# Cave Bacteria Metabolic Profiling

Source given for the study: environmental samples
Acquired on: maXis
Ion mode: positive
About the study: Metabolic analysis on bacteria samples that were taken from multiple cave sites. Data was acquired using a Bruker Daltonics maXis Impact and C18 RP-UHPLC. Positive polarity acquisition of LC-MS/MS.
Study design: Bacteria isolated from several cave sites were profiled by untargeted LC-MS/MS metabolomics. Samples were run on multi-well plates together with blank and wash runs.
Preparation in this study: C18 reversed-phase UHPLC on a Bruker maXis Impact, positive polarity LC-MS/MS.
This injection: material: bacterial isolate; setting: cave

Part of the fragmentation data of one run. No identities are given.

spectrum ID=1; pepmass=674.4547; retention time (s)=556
# m/z (Th),Intensity
95.082,6
146.916,7
162.909,14
171.104,5
207.066,6
217.083,6
228.082,8
235.099,7
249.102,6
252.967,6
263.101,5
267.149,6
279.081,19
280.106,10
281.101,13
292.151,11
297.159,5
305.175,8
327.156,7
349.181,13
352.197,7
367.193,7
390.218,6
397.283,8
398.230,6
407.041,6
438.276,6
456.292,8
506.277,5
537.494,7
560.307,9
561.330,9
562.327,18
568.417,8
672.441,31
674.455,100
$$$$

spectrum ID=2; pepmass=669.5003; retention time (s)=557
# m/z (Th),Intensity
99.032,10
115.075,10
121.099,10
137.136,11
195.138,13
207.105,12
216.142,11
219.156,11
222.122,11
234.147,22
235.145,10
238.069,11
245.127,11
246.147,19
248.128,14
262.141,18
263.147,15
265.104,15
279.085,19
280.151,60
281.147,12
290.140,26
297.140,13
318.131,12
334.204,17
335.190,10
336.144,11
360.046,10
391.261,15
429.175,11
465.331,13
622.023,100
623.021,11
623.066,11
624.033,10
667.401,12
$$$$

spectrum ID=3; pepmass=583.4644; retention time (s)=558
# m/z (Th),Intensity
97.066,15
135.054,11
166.117,13
180.149,10
183.149,13
193.119,12
218.797,13
221.082,11
233.111,10
235.057,18
248.990,11
250.145,11
254.912,10
257.935,11
262.244,11
281.192,10
281.252,11
294.139,14
301.138,13
349.763,10
351.214,11
367.720,11
391.956,10
397.691,11
407.238,11
408.292,16
408.321,25
411.972,11
455.985,22
464.401,11
475.999,17
493.997,12
496.008,12
539.300,16
558.013,100
559.006,17
$$$$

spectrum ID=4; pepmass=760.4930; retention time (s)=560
# m/z (Th),Intensity
100.119,5
105.057,5
108.084,6
115.074,5
184.072,9
191.065,6
310.021,5
316.169,6
327.229,6
335.157,5
342.166,5
346.155,5
355.242,5
362.157,7
374.198,5
381.173,6
384.757,5
402.151,5
564.506,9
586.337,10
588.342,8
589.521,9
647.373,5
648.369,9
698.454,7
699.463,6
700.473,19
701.476,13
703.427,6
704.459,8
718.728,6
757.512,21
758.007,23
758.473,17
758.517,20
760.492,100
$$$$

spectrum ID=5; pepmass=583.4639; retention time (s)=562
# m/z (Th),Intensity
95.088,13
135.010,10
136.116,14
162.134,10
170.987,10
191.963,10
197.092,12
204.986,10
206.967,11
229.197,13
234.114,18
236.127,13
240.883,20
249.225,11
254.137,23
256.253,11
268.151,9
293.174,12
308.993,9
311.956,12
317.103,10
325.321,10
327.231,10
341.144,10
351.955,9
352.251,9
398.965,9
408.309,13
455.988,15
457.025,10
467.293,10
475.992,18
558.014,100
559.024,12
563.514,9
581.339,10
$$$$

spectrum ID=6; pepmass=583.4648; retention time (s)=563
# m/z (Th),Intensity
91.050,9
107.086,8
119.086,8
137.095,8
145.019,8
164.125,9
177.123,9
180.067,9
180.138,8
190.125,8
198.132,8
218.117,13
222.183,9
226.129,10
226.973,8
235.125,9
236.129,22
238.112,17
254.137,36
278.179,9
288.178,9
290.925,8
329.253,12
331.950,18
392.238,9
393.966,17
394.049,9
397.973,8
413.970,8
455.983,25
475.988,28
525.514,8
558.014,100
559.009,18
583.456,8
583.466,10
$$$$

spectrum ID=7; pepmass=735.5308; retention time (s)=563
# m/z (Th),Intensity
87.045,30
108.086,94
115.077,29
117.091,100
118.095,18
137.064,21
157.121,32
175.131,79
177.138,21
184.071,42
195.004,23
204.162,26
233.175,37
242.149,21
260.168,18
270.153,21
288.156,33
306.168,21
309.231,44
316.155,19
318.172,21
360.142,36
362.155,63
367.261,28
489.292,18
496.322,20
525.363,20
551.507,20
563.500,23
592.531,25
672.437,32
673.448,21
732.459,68
732.596,18
733.465,57
733.561,21
$$$$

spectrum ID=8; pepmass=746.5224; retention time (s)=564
# m/z (Th),Intensity
117.090,64
121.096,15
138.104,15
157.121,13
175.134,36
184.075,14
186.123,23
195.002,25
215.147,21
215.167,13
233.175,28
255.154,14
265.250,23
313.197,31
331.207,24
361.209,14
387.235,13
389.250,53
390.264,14
445.277,13
447.293,64
448.296,25
505.334,48
563.371,48
564.375,26
603.531,100
604.532,54
605.540,40
621.415,25
622.418,17
663.507,15
679.450,24
680.461,17
685.468,26
686.480,15
737.502,13
$$$$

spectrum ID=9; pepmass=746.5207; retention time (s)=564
# m/z (Th),Intensity
108.087,20
111.116,12
115.076,25
117.090,34
137.108,12
149.022,9
157.122,12
175.132,32
186.123,18
195.003,18
233.173,22
255.154,10
291.216,10
313.196,15
331.204,24
350.258,9
387.238,10
389.250,29
390.254,11
445.270,12
447.287,49
448.298,19
505.335,36
506.338,20
561.363,11
563.376,45
564.374,12
603.400,10
603.531,100
604.535,33
605.543,16
621.415,21
622.417,15
679.449,13
735.483,9
737.496,15
$$$$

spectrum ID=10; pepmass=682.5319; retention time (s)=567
# m/z (Th),Intensity
139.123,15
155.009,12
223.143,33
234.113,14
241.241,14
249.076,15
251.137,13
269.152,51
270.154,16
282.150,15
293.203,44
311.158,20
311.282,14
312.156,13
341.265,30
353.203,63
353.258,15
354.208,21
363.260,66
364.264,22
381.274,42
382.272,20
395.281,15
413.264,38
414.262,16
423.280,39
424.293,28
441.303,15
465.331,89
466.346,27
539.471,14
554.415,11
577.453,100
578.232,13
578.461,27
637.471,30
$$$$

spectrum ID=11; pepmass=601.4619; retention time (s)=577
# m/z (Th),Intensity
53.953,1
121.107,2
169.051,1
169.102,2
177.086,1
182.118,1
187.084,1
189.165,2
207.092,1
223.090,1
238.130,1
261.260,1
263.173,1
267.103,2
278.101,1
280.879,1
281.159,1
299.270,1
307.219,2
312.160,1
319.262,1
322.242,1
325.020,2
327.231,1
329.176,2
341.203,1
348.938,1
351.244,1
364.180,1
422.231,1
424.357,1
461.348,1
511.375,1
542.175,1
558.010,2
601.460,100
$$$$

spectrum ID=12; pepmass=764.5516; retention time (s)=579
# m/z (Th),Intensity
79.066,14
82.074,14
87.046,64
99.082,46
101.095,42
108.088,51
115.075,45
117.092,67
118.095,13
157.103,14
157.124,100
158.124,31
164.007,36
175.134,79
185.990,18
204.152,21
233.174,39
234.179,17
281.093,18
283.115,16
291.211,43
314.172,14
349.251,15
362.759,15
367.267,26
379.217,20
379.290,16
413.160,14
425.309,16
551.364,14
577.510,41
605.587,14
663.487,59
761.490,15
762.507,23
762.578,18
$$$$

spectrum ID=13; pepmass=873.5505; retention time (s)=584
# m/z (Th),Intensity
97.107,2
123.119,2
127.041,2
128.040,3
137.136,3
177.088,3
193.133,2
209.153,2
211.201,3
212.207,4
233.183,2
295.180,2
300.265,2
307.224,3
309.192,2
330.869,3
334.168,2
355.244,2
356.239,4
357.263,2
369.266,3
373.254,4
385.258,3
393.185,3
529.291,3
551.023,2
675.317,2
711.503,4
711.548,3
712.493,3
733.451,2
786.554,5
787.032,5
813.543,2
869.604,2
873.549,100
$$$$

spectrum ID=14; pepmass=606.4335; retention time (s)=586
# m/z (Th),Intensity
107.085,7
117.094,8
123.119,7
133.100,7
135.123,11
143.015,7
159.114,8
165.127,7
167.103,7
173.144,8
189.123,10
189.162,7
190.035,7
192.070,7
197.885,7
215.243,7
216.063,9
217.123,14
234.241,7
235.134,8
239.186,7
258.148,9
262.141,10
270.121,7
276.158,40
277.161,10
304.151,47
322.163,100
323.172,14
327.240,8
434.287,34
435.288,12
436.290,8
546.411,13
604.412,9
606.440,10
$$$$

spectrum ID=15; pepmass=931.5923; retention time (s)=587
# m/z (Th),Intensity
109.024,6
137.143,4
140.151,3
145.047,6
175.184,4
196.981,3
211.139,4
225.215,8
267.130,3
335.008,4
343.229,3
381.799,4
403.292,4
412.178,4
415.177,5
434.229,4
527.302,8
562.401,4
563.241,5
581.233,4
583.343,6
594.505,3
619.275,4
621.391,4
637.286,4
637.423,4
694.365,3
694.528,4
731.418,5
759.803,4
769.520,4
771.552,4
794.019,4
899.612,4
929.572,5
931.589,100
$$$$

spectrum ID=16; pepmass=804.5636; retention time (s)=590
# m/z (Th),Intensity
108.085,43
115.075,33
117.088,65
157.104,28
157.123,24
175.129,56
176.134,31
186.124,28
215.166,25
220.173,22
233.174,53
244.163,35
293.098,29
311.110,31
313.194,64
331.207,52
349.258,22
371.235,26
387.231,29
389.247,35
445.270,36
447.295,94
503.317,23
505.329,100
563.371,73
619.403,29
621.413,41
622.400,25
677.435,23
679.453,35
680.458,35
737.496,42
793.495,24
795.543,36
796.542,30
802.527,34
$$$$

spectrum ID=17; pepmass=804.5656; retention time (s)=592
# m/z (Th),Intensity
99.080,42
108.085,30
115.074,48
117.090,79
137.107,22
157.123,42
173.117,18
175.133,100
186.121,34
197.113,21
233.173,42
255.152,20
291.228,19
311.109,20
313.198,31
329.197,21
371.239,31
387.226,18
389.248,69
445.278,35
447.294,58
448.297,29
505.332,66
506.340,26
561.361,17
563.369,69
564.375,35
619.398,20
621.410,73
622.422,25
679.455,57
737.500,55
738.505,29
795.539,30
796.547,28
802.551,20
$$$$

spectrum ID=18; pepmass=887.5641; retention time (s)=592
# m/z (Th),Intensity
110.104,3
127.114,4
128.040,3
175.110,3
195.800,4
282.032,4
291.122,3
298.126,4
303.109,3
303.276,3
337.132,4
338.131,3
355.123,3
355.139,4
356.253,3
365.207,3
367.135,4
369.257,4
369.327,3
370.263,3
392.244,3
418.201,3
423.347,3
437.175,3
443.318,3
452.263,4
515.212,4
590.398,3
599.496,3
610.398,3
611.501,3
622.016,3
709.472,5
725.507,3
726.516,3
887.566,100
$$$$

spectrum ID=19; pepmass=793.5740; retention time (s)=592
# m/z (Th),Intensity
87.043,29
99.081,30
101.059,16
105.072,15
108.085,100
115.075,34
117.091,82
137.107,33
157.121,71
158.126,15
161.058,16
166.124,14
175.131,77
175.166,14
176.133,15
179.070,17
204.151,15
233.175,38
235.182,16
243.144,17
270.148,16
288.157,14
290.177,16
309.221,26
316.154,25
334.165,27
349.257,24
361.416,15
362.158,71
363.168,19
367.269,28
380.170,20
389.204,42
549.471,15
551.500,19
552.499,16
$$$$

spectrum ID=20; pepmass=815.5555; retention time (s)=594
# m/z (Th),Intensity
99.083,4
101.096,3
115.075,6
116.079,3
117.091,13
157.123,7
175.133,11
186.123,5
190.899,3
215.150,3
233.174,6
244.160,3
313.193,4
331.205,5
363.156,3
372.243,3
389.243,7
447.293,6
448.293,3
505.329,8
506.335,4
507.349,3
563.375,5
577.519,3
621.409,4
644.408,3
678.472,3
679.463,5
705.462,4
737.500,3
738.492,3
756.537,4
757.535,4
793.536,3
795.540,4
815.557,100
$$$$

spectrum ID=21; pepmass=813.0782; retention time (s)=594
# m/z (Th),Intensity
99.082,28
108.085,49
115.074,26
117.092,78
137.106,23
157.099,23
157.120,23
175.132,100
185.115,20
186.126,21
233.176,35
234.184,29
273.182,19
288.156,28
313.198,30
316.150,20
321.092,19
334.163,25
360.144,21
362.158,31
363.162,38
364.159,21
389.252,58
390.248,21
429.288,20
447.290,27
505.332,42
551.355,19
563.372,45
564.383,19
621.412,44
644.421,27
679.457,33
680.460,22
737.499,23
795.535,21
$$$$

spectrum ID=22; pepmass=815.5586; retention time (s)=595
# m/z (Th),Intensity
87.049,3
115.075,4
117.090,12
157.102,4
157.117,4
157.121,4
175.132,6
186.123,9
197.118,3
215.142,4
233.173,5
244.167,7
290.167,3
362.157,5
389.246,4
390.207,3
445.269,5
447.286,8
467.317,4
505.330,11
563.375,10
564.376,4
577.521,3
621.418,4
622.412,6
623.426,3
632.940,3
644.415,5
679.462,11
704.435,3
737.500,5
738.490,3
756.539,6
795.535,3
796.538,3
815.555,100
$$$$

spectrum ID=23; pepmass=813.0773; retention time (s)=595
# m/z (Th),Intensity
101.096,29
115.074,45
117.091,54
143.072,30
157.103,36
175.133,85
177.123,40
186.124,69
215.156,37
233.168,48
273.197,36
306.150,28
313.195,56
319.117,35
323.109,40
337.123,35
362.159,95
389.257,67
390.258,37
427.249,31
445.276,40
447.288,47
448.292,44
503.318,46
505.332,67
506.345,30
563.372,62
564.368,42
621.418,41
622.425,35
677.453,30
679.453,100
680.463,64
735.483,29
737.492,70
756.529,57
$$$$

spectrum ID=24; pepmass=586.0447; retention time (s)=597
# m/z (Th),Intensity
105.071,8
107.051,9
123.117,6
135.082,7
142.123,6
158.155,7
162.910,7
181.081,6
195.085,6
206.974,6
225.076,10
226.078,7
232.171,7
251.174,7
265.146,6
268.979,6
274.948,8
280.953,6
283.179,7
327.231,7
331.947,11
353.009,6
393.961,16
413.978,16
415.223,6
430.006,7
455.984,19
475.992,28
478.957,7
483.187,6
496.388,7
504.016,8
558.014,100
559.011,19
561.021,6
586.047,45
$$$$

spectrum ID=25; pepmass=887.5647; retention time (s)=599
# m/z (Th),Intensity
86.030,1
95.089,1
109.028,1
117.088,1
137.128,1
145.050,2
152.156,1
177.120,1
225.216,1
226.234,1
244.151,1
297.234,1
300.260,2
308.116,1
309.241,1
314.182,1
322.209,1
369.264,2
371.263,1
387.262,1
388.270,1
389.271,1
438.260,1
483.155,1
622.158,1
645.368,1
698.783,1
725.513,2
726.511,2
727.528,1
824.574,1
826.631,1
857.099,1
874.387,1
885.632,1
887.564,100
$$$$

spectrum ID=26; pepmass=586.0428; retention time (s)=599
# m/z (Th),Intensity
81.012,6
121.061,4
126.998,5
143.998,5
154.092,5
175.150,5
182.977,5
195.066,5
226.986,5
230.967,5
238.068,5
246.924,6
263.171,4
310.999,6
329.965,5
331.007,5
331.951,6
332.951,4
349.964,5
371.983,6
379.081,5
393.963,6
413.972,8
414.963,13
433.976,5
455.982,19
475.993,9
494.006,7
497.018,5
539.332,4
558.014,100
559.012,11
560.028,5
583.367,5
583.411,7
586.043,41
$$$$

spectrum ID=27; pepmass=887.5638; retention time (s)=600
# m/z (Th),Intensity
97.033,1
98.034,1
106.064,1
108.085,1
110.108,1
117.092,1
127.034,1
136.838,1
137.106,1
138.138,1
145.049,2
165.168,1
177.112,1
187.144,1
225.222,1
225.251,1
280.120,1
354.253,1
356.255,1
360.256,1
369.262,2
370.265,1
371.304,1
387.272,1
388.268,1
389.273,1
471.210,1
494.303,1
548.310,1
675.957,1
725.509,1
726.525,1
751.688,1
764.384,1
825.554,1
887.565,100
$$$$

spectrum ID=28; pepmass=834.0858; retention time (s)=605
# m/z (Th),Intensity
108.086,22
115.074,22
117.092,31
118.093,13
157.100,19
157.123,25
175.133,100
177.116,12
186.125,39
216.162,12
233.174,29
244.168,13
313.196,23
331.215,16
332.217,12
389.250,41
390.246,16
429.276,15
445.269,19
447.284,56
505.333,47
506.338,14
561.369,11
562.380,13
563.376,40
564.376,23
578.519,13
621.417,26
622.423,16
677.432,15
679.454,34
680.460,17
737.488,22
795.538,29
795.632,12
796.546,20
$$$$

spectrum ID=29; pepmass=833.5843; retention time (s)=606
# m/z (Th),Intensity
87.045,18
97.065,29
108.085,48
115.076,46
117.092,82
157.104,27
157.119,44
175.133,75
176.134,26
177.115,21
186.125,44
233.173,49
234.177,19
273.204,22
313.193,48
329.198,24
331.207,47
389.249,100
445.268,23
447.291,92
448.292,31
503.312,25
505.331,66
561.365,30
563.375,69
577.517,19
619.401,20
621.419,50
622.423,34
679.459,50
680.466,34
737.496,43
738.492,25
739.507,19
795.539,44
796.541,19
$$$$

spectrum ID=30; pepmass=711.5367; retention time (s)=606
# m/z (Th),Intensity
81.069,18
95.086,23
109.026,17
109.100,24
111.115,20
123.118,23
127.037,17
163.147,15
208.215,19
244.131,16
249.218,23
251.235,34
261.244,15
263.143,18
290.142,16
299.255,31
315.235,16
317.243,26
325.271,100
326.278,15
336.138,17
341.239,15
342.248,16
355.238,14
359.259,38
368.239,16
369.262,86
370.265,26
377.265,18
388.273,14
409.280,15
433.290,25
607.380,23
664.463,16
693.536,18
711.534,33
$$$$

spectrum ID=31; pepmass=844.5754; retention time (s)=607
# m/z (Th),Intensity
99.082,5
115.073,6
117.091,12
157.124,5
175.132,8
186.126,3
197.115,3
215.146,5
233.173,8
244.162,3
271.145,3
273.196,4
302.205,4
313.195,3
331.214,4
387.228,3
389.244,9
390.248,3
430.274,3
445.276,3
446.281,3
447.287,5
465.332,3
503.308,3
505.330,8
563.378,9
564.380,3
619.406,2
621.415,6
622.421,4
679.456,8
680.463,5
702.536,4
737.499,6
795.544,5
844.575,100
$$$$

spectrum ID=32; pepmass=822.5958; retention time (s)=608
# m/z (Th),Intensity
79.057,11
87.043,12
97.067,9
99.081,35
100.085,9
101.095,15
108.088,36
115.076,47
117.090,78
118.092,13
137.104,17
157.122,48
166.128,15
173.115,12
175.131,100
176.133,10
195.148,14
204.151,10
215.160,14
231.155,9
233.172,40
251.185,13
256.316,9
273.202,10
290.197,11
291.218,14
309.220,20
362.184,10
367.266,14
390.185,25
420.163,11
425.316,16
435.288,11
438.276,10
541.403,11
542.403,10
$$$$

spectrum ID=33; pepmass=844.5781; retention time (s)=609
# m/z (Th),Intensity
99.081,4
115.077,3
117.091,8
118.095,2
157.107,4
157.121,3
158.127,2
175.133,5
177.119,2
186.121,4
206.142,2
215.151,2
233.176,6
234.181,2
244.163,2
251.176,2
273.193,3
313.196,5
331.205,3
389.251,7
447.289,8
448.295,3
503.308,2
505.328,6
506.337,2
561.350,2
563.370,7
564.379,3
620.388,2
621.413,7
622.414,4
679.458,8
680.467,2
737.503,3
795.542,2
844.579,100
$$$$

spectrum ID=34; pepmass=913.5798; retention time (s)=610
# m/z (Th),Intensity
97.060,5
99.117,6
119.080,5
123.120,4
168.106,4
175.130,5
195.005,5
215.129,5
244.245,6
251.140,5
273.105,5
288.901,4
293.150,6
303.170,5
311.163,5
343.281,5
347.103,4
365.114,5
380.240,5
410.248,5
432.694,6
434.184,5
466.803,5
521.326,5
551.511,5
645.536,5
724.484,5
751.531,6
752.536,5
765.331,5
791.574,5
807.598,5
910.610,5
911.564,6
911.906,5
913.584,100
$$$$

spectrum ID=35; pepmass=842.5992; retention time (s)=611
# m/z (Th),Intensity
87.048,18
99.082,26
101.094,24
108.087,29
115.073,21
117.092,62
157.104,37
157.122,28
175.132,38
186.123,58
206.144,51
215.147,22
233.174,37
255.156,19
313.198,32
331.208,26
339.198,17
367.266,19
387.230,21
389.258,28
390.248,21
425.312,16
429.279,21
447.294,100
505.327,36
506.334,36
563.375,51
564.375,25
566.186,19
619.390,24
621.414,49
677.435,27
679.453,45
680.465,37
737.493,32
795.539,42
$$$$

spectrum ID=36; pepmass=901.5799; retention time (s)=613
# m/z (Th),Intensity
57.022,3
110.033,4
117.090,4
127.039,4
157.125,3
177.090,4
231.139,4
242.057,3
271.914,3
281.173,4
285.153,3
309.213,4
313.274,3
322.146,3
329.256,4
369.261,4
371.278,3
388.141,3
428.388,4
441.191,3
466.314,4
511.128,4
537.323,3
537.543,3
553.363,3
565.432,4
582.389,4
590.340,3
625.396,3
731.456,3
736.572,3
736.912,4
739.539,7
899.580,4
899.626,3
901.581,100
$$$$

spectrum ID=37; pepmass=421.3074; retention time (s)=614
# m/z (Th),Intensity
82.986,4
85.947,3
107.084,3
109.097,3
139.073,2
146.976,2
147.116,2
149.022,2
153.053,3
173.099,2
180.996,2
181.052,3
191.075,2
195.975,2
197.059,2
214.130,2
219.215,2
231.133,2
234.061,2
253.123,3
273.158,2
283.162,2
287.194,2
309.186,13
310.187,2
329.078,2
331.184,2
364.905,2
365.243,43
366.248,9
367.247,2
391.390,2
405.283,2
418.323,2
419.267,3
421.307,100
$$$$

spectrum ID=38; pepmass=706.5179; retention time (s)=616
# m/z (Th),Intensity
135.121,5
240.154,4
247.205,5
260.125,3
262.140,4
280.156,3
306.130,18
316.118,5
324.139,9
334.125,5
335.131,4
352.135,12
370.148,4
371.179,3
418.254,9
420.263,3
428.009,3
428.237,5
436.262,6
438.279,4
439.283,4
464.263,6
482.272,18
483.275,4
495.260,6
548.388,3
551.324,4
563.499,6
564.490,8
565.502,4
594.395,32
595.401,15
596.400,5
663.447,3
664.459,4
706.518,100
$$$$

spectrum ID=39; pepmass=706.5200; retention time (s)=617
# m/z (Th),Intensity
128.033,7
220.057,4
242.118,4
260.125,7
262.141,11
280.154,4
306.129,17
316.138,4
324.147,11
334.125,4
352.142,8
370.147,11
392.278,5
400.231,4
418.265,7
436.265,5
437.267,5
438.278,8
446.250,8
482.270,25
483.271,7
495.260,7
496.281,4
548.386,5
549.391,4
550.403,4
551.318,5
551.416,4
558.365,4
563.497,8
564.507,6
594.397,51
595.401,14
596.397,4
607.395,4
706.521,100
$$$$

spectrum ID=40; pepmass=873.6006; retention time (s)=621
# m/z (Th),Intensity
115.076,10
117.091,17
151.150,4
157.102,5
157.123,5
175.132,11
177.122,5
183.068,5
186.123,7
199.132,4
215.141,7
233.174,7
273.186,4
291.218,7
302.208,6
313.201,4
327.286,12
339.101,4
367.250,3
369.266,10
389.247,9
429.285,5
447.292,15
503.317,4
505.334,15
506.338,4
563.372,13
564.375,5
621.415,12
622.411,6
679.454,8
737.497,7
738.501,6
795.553,5
853.583,6
873.599,100
$$$$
